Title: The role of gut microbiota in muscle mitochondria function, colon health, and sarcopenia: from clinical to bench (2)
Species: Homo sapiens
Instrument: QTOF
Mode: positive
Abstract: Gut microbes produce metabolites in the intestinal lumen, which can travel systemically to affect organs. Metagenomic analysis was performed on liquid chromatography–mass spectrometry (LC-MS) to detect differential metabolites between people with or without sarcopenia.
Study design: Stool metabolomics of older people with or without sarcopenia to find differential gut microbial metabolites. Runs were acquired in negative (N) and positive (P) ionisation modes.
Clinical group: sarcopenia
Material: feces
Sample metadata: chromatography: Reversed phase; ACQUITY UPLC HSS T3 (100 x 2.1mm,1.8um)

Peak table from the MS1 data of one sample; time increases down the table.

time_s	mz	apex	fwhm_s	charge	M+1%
561	453.321	8.3e2	4	-	-
561	378.227	5.7e2	2	-	-
561	444.333	4.9e2	9	-	-
561	262.981	2.9e2	5	-	-
561	532.336	6.6e2	5	-	-
561	427.282	5.3e2	3	-	-
561	581.275	4.0e2	2	-	-
562	449.287	7.2e2	9	-	-
562	94.041	4.9e2	271	-	-
563	293.210	3.0e2	6	-	-
563	497.323	4.6e2	3	-	-
563	457.330	3.4e2	3	-	-
563	89.059	2.5e2	3	-	-
564	618.426	1.1e3	4	1	52
564	313.274	5.9e2	2	-	-
564	342.300	4.9e2	2	-	-
564	411.242	4.8e2	2	-	-
564	335.219	3.5e2	4	-	-
564	517.348	3.3e2	12	-	-
564	463.341	3.2e2	13	-	-
564	570.456	2.5e2	6	-	-
565	295.263	7.3e2	3	-	-
565	491.373	3.2e2	4	-	-
565	228.129	5.6e2	79	-	-
565	481.293	2.8e2	3	-	-
566	377.268	9.7e2	4	-	-
566	433.235	9.4e2	3	-	-
566	107.967	7.4e2	62	-	-
566	81.070	3.7e2	4	-	-
566	453.331	3.4e2	7	-	-
568	622.335	4.6e2	4	-	-
568	207.158	3.1e2	7	-	-
569	163.133	5.3e2	60	-	-
569	529.889	5.4e2	143	-	-
570	157.974	3.3e2	8	-	-
570	349.274	2.8e2	3	-	-
570	461.362	3.2e2	5	-	-
571	330.300	4.6e2	3	-	-
571	449.287	3.9e2	3	-	-
571	425.341	3.5e2	4	-	-
571	482.405	3.0e2	6	-	-
572	349.235	5.1e2	2	-	-
572	417.299	3.8e2	8	-	-
573	445.331	5.0e2	28	-	-
573	515.319	9.2e2	4	-	-
573	487.374	4.8e2	8	-	-
573	89.060	3.5e2	4	-	-
573	694.142	2.3e2	4	-	-
574	411.362	9.7e2	7	-	-
574	149.023	8.5e2	5	-	-
574	309.242	7.3e2	7	-	-
574	279.159	4.7e2	6	-	-
574	81.070	3.1e2	4	-	-
574	421.292	1.2e3	9	-	-
574	386.290	1.1e3	3	-	-
574	301.141	8.6e2	4	-	-
574	80.948	4.2e2	54	-	-
576	463.303	5.0e2	6	-	-
576	338.316	4.6e2	6	-	-
576	457.289	4.4e2	16	-	-
576	423.309	3.6e2	3	-	-
576	333.204	2.9e2	9	-	-
577	311.258	7.7e2	3	-	-
577	229.141	3.9e2	41	-	-
577	95.085	3.4e2	5	-	-
578	309.206	4.4e2	2	-	-
578	335.219	3.3e2	9	-	-
578	351.253	1.4e3	4	-	-
578	369.264	6.3e2	3	-	-
578	481.291	3.6e2	12	-	-
579	381.299	6.5e2	5	-	-
579	482.406	3.2e2	8	-	-
579	422.295	3.1e2	7	-	-
580	158.964	3.7e2	26	-	-
580	441.261	2.6e2	4	-	-
581	282.251	4.9e2	12	-	-
581	618.426	4.1e2	3	-	-
581	353.267	3.1e2	3	-	-
581	461.362	3.2e2	6	-	-
582	223.169	3.7e2	15	-	-
582	493.387	3.0e2	3	-	-
583	371.258	5.7e2	3	-	-
583	277.216	2.8e2	3	-	-
583	575.391	1.0e3	6	-	-
583	437.287	6.2e2	7	-	-
583	477.318	5.2e2	11	-	-
583	601.407	3.7e2	5	-	-
583	517.387	3.2e2	2	-	-
583	459.346	3.0e2	13	-	-
584	529.349	1.3e3	6	1	33
584	577.406	1.1e3	7	-	-
584	471.346	9.8e2	4	-	-
584	523.322	9.3e2	2	-	-
584	555.364	5.2e2	7	-	-
584	471.308	4.8e2	8	-	-
584	491.372	4.8e2	10	-	-
584	579.421	4.0e2	4	-	-
584	457.289	3.4e2	4	-	-
584	545.340	3.0e2	4	-	-
584	533.380	8.5e2	5	-	-
